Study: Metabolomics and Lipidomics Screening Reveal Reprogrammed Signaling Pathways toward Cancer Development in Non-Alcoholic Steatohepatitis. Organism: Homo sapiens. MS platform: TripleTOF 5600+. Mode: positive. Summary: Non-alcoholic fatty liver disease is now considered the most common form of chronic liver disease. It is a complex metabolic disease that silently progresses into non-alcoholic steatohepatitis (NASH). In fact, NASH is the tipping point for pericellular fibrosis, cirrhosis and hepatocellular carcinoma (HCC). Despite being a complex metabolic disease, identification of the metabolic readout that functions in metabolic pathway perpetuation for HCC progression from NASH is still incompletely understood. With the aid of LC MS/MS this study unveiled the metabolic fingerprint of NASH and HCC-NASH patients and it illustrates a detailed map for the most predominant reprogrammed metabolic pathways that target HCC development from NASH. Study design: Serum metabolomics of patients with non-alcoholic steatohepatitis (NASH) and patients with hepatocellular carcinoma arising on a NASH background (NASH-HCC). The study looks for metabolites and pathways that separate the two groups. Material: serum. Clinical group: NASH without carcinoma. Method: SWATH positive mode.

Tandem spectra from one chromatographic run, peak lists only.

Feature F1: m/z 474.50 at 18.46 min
**high, above 50% of base peak** 184.0750, 451.3650, 461.2887, 464.3140, 466.3291, 467.3466, 468.3854
**mid, 15-50%** 104.1081, 292.3010, 341.0219, 363.3075, 401.2714, 429.0885, 445.1216, 462.2913, 465.3166, 468.3110, 469.3882

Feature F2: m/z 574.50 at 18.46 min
**high, above 50% of base peak** 560.3134
**mid, 15-50%** 489.3218, 501.2398, 512.4137, 561.3179, 562.3216, 563.2074, 572.3726
**low, below 15%** 104.1066, 184.0737, 227.2006, 490.3273, 495.3920, 539.3784, 556.3889, 563.3322, 564.2130, 564.4312

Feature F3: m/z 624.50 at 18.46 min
**high, above 50% of base peak** 620.4398, 621.4338
**mid, 15-50%** 355.0741, 533.3456, 603.4077, 607.2338, 608.2366, 609.2359, 610.1832, 611.1807, 612.1745, 621.3512
**low, below 15%** 227.2021, 534.3534, 556.4456, 604.4199, 622.3673, 622.4434

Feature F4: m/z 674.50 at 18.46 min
**high, above 50% of base peak** 664.4657
**mid, 15-50%** 665.4645
**low, below 15%** 133.0874, 184.0749, 277.2190, 341.0186, 355.0722, 429.0938, 616.1812, 647.4362, 648.4437, 651.2585, 651.4168, 652.2667, 657.3455, 665.3843, 666.4727, 671.4724

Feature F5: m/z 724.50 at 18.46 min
**high, above 50% of base peak** 184.0744, 703.5765, 708.4947
**mid, 15-50%** 704.5837, 709.4955
**low, below 15%** 133.0879, 185.0793, 560.3163, 682.4542, 683.4734, 691.4682, 692.4590, 693.4775, 701.3654, 705.5792, 710.4851, 711.4914, 717.5464

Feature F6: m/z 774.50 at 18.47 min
**high, above 50% of base peak** 184.0740, 752.5135, 760.5872
**mid, 15-50%** 753.5188, 754.5220, 756.5543, 758.5690, 761.5883
**low, below 15%** 735.4941, 757.5517, 758.2236, 759.2375, 759.5855, 760.2349, 762.5836, 768.5864, 769.5873, 772.5599

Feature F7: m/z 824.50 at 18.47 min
**high, above 50% of base peak** 184.0737, 806.5663, 807.5730
**mid, 15-50%** 808.5807, 809.5796, 810.5986, 811.5939, 812.6149, 817.4704, 818.4904, 820.5344, 822.5417
**low, below 15%** 546.3274, 800.5389, 804.5691, 806.5003, 819.4833, 821.5319

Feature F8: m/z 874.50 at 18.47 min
**high, above 50% of base peak** 546.3412, 548.3162, 560.3103, 861.4788, 864.5285
**mid, 15-50%** 604.4645, 642.4452, 678.3875, 736.3481, 794.5100, 828.5141, 852.4106, 854.5847, 855.4617, 858.5540, 859.4371, 870.2904, 872.5793

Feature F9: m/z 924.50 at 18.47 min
**high, above 50% of base peak** 546.3320, 560.3141, 906.5120, 914.4957, 915.5623
**mid, 15-50%** 421.1516, 547.3505, 548.3148, 561.3132, 562.3257, 634.4247, 694.3921, 752.3331, 768.3155, 784.2918, 905.5126, 908.4721, 921.9782

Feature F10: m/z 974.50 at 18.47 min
**high, above 50% of base peak** 542.2457, 546.3369, 548.3099, 560.3196, 844.2105, 900.1936, 950.5449, 953.4799, 956.1280
**mid, 15-50%** 561.3147, 607.2283, 692.3904, 698.3810, 710.3888, 828.3231, 830.2507, 838.2454, 965.4669

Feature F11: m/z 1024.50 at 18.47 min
**high, above 50% of base peak** 546.3313, 548.3152, 560.3146, 1002.4977
**mid, 15-50%** 561.3165, 562.3226, 607.2416, 741.5323, 810.2749, 1003.6236, 1006.6399, 1007.4957, 1018.4092, 1018.6231, 1019.7745, 1020.0711, 1020.5323, 1022.2293

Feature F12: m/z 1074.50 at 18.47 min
**high, above 50% of base peak** 560.3129
**mid, 15-50%** 546.3269, 548.3057, 561.3216, 974.1179, 980.1259, 1020.0992, 1051.5961, 1053.5386, 1056.7130, 1058.2744, 1060.5332, 1062.3118, 1063.8313, 1065.7990, 1067.2148, 1067.7686, 1070.3939

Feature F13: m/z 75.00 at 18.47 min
**high, above 50% of base peak** 59.0511
**low, below 15%** 53.0031, 53.0389, 55.0560, 56.0518, 57.0567, 58.8703, 60.0487, 60.0811, 61.0351, 65.0386, 69.0460, 70.0654, 71.0657, 72.0786

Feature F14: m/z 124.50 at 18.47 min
**high, above 50% of base peak** 58.0647, 118.0856
**mid, 15-50%** 59.0488, 59.0724, 65.0382, 122.0958
**low, below 15%** 72.0795, 73.0642, 77.0390, 79.0564, 80.0543, 91.0522, 103.0567, 108.0762, 109.0117, 114.0913, 119.0866, 121.0295

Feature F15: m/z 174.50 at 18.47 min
**high, above 50% of base peak** 158.1557
**mid, 15-50%** 102.0917, 135.0447, 135.1132, 149.0246, 153.1028, 156.0838, 158.0988, 159.1601, 170.0910
**low, below 15%** 73.0658, 105.0712, 107.0512, 152.1418, 161.0949, 162.1097, 163.1221, 171.1510

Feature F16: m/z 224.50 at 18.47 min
**high, above 50% of base peak** 149.0241, 205.1629
**mid, 15-50%** 73.0651, 91.0553, 93.0710, 121.0291, 121.0680, 129.0713, 131.0899, 159.0663, 160.0764, 177.0552, 203.1388, 206.1628, 217.1104, 219.1784, 220.1877, 222.1127

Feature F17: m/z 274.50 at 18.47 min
**high, above 50% of base peak** 149.0233
**low, below 15%** 57.0704, 89.0607, 121.0283, 137.0957, 147.1178, 150.0258, 201.0450, 205.0864, 229.2110, 247.2242, 253.2135, 255.2144, 256.3000, 257.1876, 263.2400, 270.2723, 270.3140

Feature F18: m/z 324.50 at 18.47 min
**high, above 50% of base peak** 303.2318
**mid, 15-50%** 91.0545, 119.0855, 129.0700, 131.0860, 133.0962, 145.1014, 147.0799, 151.0940, 285.2196, 291.2529, 304.2376, 304.2958, 309.2244
**low, below 15%** 157.1005, 159.1143, 161.1334, 267.2107

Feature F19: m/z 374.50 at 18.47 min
**high, above 50% of base peak** 335.2805
**mid, 15-50%** 85.0283, 89.0593, 133.0870, 149.0239, 163.0754, 195.1222, 239.1481, 336.2802, 341.2684, 355.2270, 359.1984, 367.2229
**low, below 15%** 177.1144, 352.3093, 357.2602, 360.2040, 371.3138

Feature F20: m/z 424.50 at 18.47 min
**high, above 50% of base peak** 400.3435
**mid, 15-50%** 401.3480, 417.2619
**low, below 15%** 85.0284, 133.0853, 177.1122, 341.2711, 395.2918, 401.1868, 401.2919, 402.3528, 407.3363, 408.2964, 410.3112, 411.2807, 418.2622, 419.2691, 421.1617

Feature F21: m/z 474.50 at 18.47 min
**high, above 50% of base peak** 461.2889, 464.3170, 466.3282
**mid, 15-50%** 184.0749, 292.3011, 310.3118, 327.2893, 341.0177, 363.3084, 429.0898, 445.1178, 446.3077, 451.3611, 462.2899, 465.3183, 467.3474, 468.3080, 468.3903

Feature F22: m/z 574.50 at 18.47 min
**high, above 50% of base peak** 560.3096
**mid, 15-50%** 489.3188, 501.2370, 512.4135, 513.4152, 561.3149, 562.3195, 563.2046, 572.3697
**low, below 15%** 104.1054, 184.0736, 227.2006, 490.3188, 495.3811, 556.4034, 563.3077, 564.2009, 565.2035

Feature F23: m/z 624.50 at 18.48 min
**high, above 50% of base peak** 620.4358, 621.4359
**mid, 15-50%** 355.0695, 533.3457, 556.4411, 603.4053, 607.2295, 610.1846, 611.1841, 612.1784
**low, below 15%** 227.2032, 546.3358, 604.4115, 608.2306, 609.2262, 610.3245, 613.1770, 622.4360

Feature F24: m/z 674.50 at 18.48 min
**high, above 50% of base peak** 664.4617
**mid, 15-50%** 647.4265, 665.4618
**low, below 15%** 133.0849, 184.0728, 277.2156, 355.0701, 429.0854, 535.3107, 546.3344, 548.3099, 577.3737, 648.4355, 651.2615, 652.2586, 657.3381, 666.4701, 667.4753

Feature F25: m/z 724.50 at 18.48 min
**high, above 50% of base peak** 184.0731, 703.5748, 704.5780, 708.4886, 709.4930
**low, below 15%** 133.0848, 185.0770, 277.2182, 381.1827, 682.4567, 691.4648, 692.4761, 702.4264, 705.5770, 709.4123, 710.3671, 710.4968, 711.4603

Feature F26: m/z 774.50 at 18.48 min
**high, above 50% of base peak** 184.0731, 752.5164, 760.5859
**mid, 15-50%** 753.5021, 754.5296, 756.5471, 758.5627, 761.5853, 768.5712
**low, below 15%** 735.4664, 753.4326, 754.4451, 757.5532, 758.2180, 759.2158, 759.5690, 762.5909, 772.5626

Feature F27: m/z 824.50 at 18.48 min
**high, above 50% of base peak** 806.5719, 807.5733
**mid, 15-50%** 184.0733, 808.5815, 810.5986, 811.6006, 817.4684, 819.4877
**low, below 15%** 548.3112, 560.3264, 804.5683, 809.5934, 812.6168, 818.3923, 818.4626, 820.4991, 821.5310, 822.5354

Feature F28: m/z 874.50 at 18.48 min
**high, above 50% of base peak** 532.3323, 546.3350, 548.3135, 560.3169, 861.4938
**mid, 15-50%** 530.3582, 544.3416, 547.3309, 563.2160, 628.5193, 741.5322, 854.7490, 857.5729, 858.5682, 862.5003, 863.5022, 870.5809, 871.1214

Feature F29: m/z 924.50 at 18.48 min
**high, above 50% of base peak** 548.3140, 560.3115, 904.5506, 905.5174, 906.2455, 921.9910
**mid, 15-50%** 546.3353, 547.3294, 562.3179, 563.2126, 694.3833, 768.3179, 824.2866, 909.5242, 912.4892, 913.4672, 914.6328, 919.9644

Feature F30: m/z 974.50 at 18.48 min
**high, above 50% of base peak** 522.3730, 544.2211, 546.3377, 548.3105, 560.3087, 562.3160, 694.3676, 958.1407, 965.5920, 968.4780
**mid, 15-50%** 544.3132, 563.2052, 564.2158, 806.2858, 952.4456, 962.1391, 964.1434, 971.4636
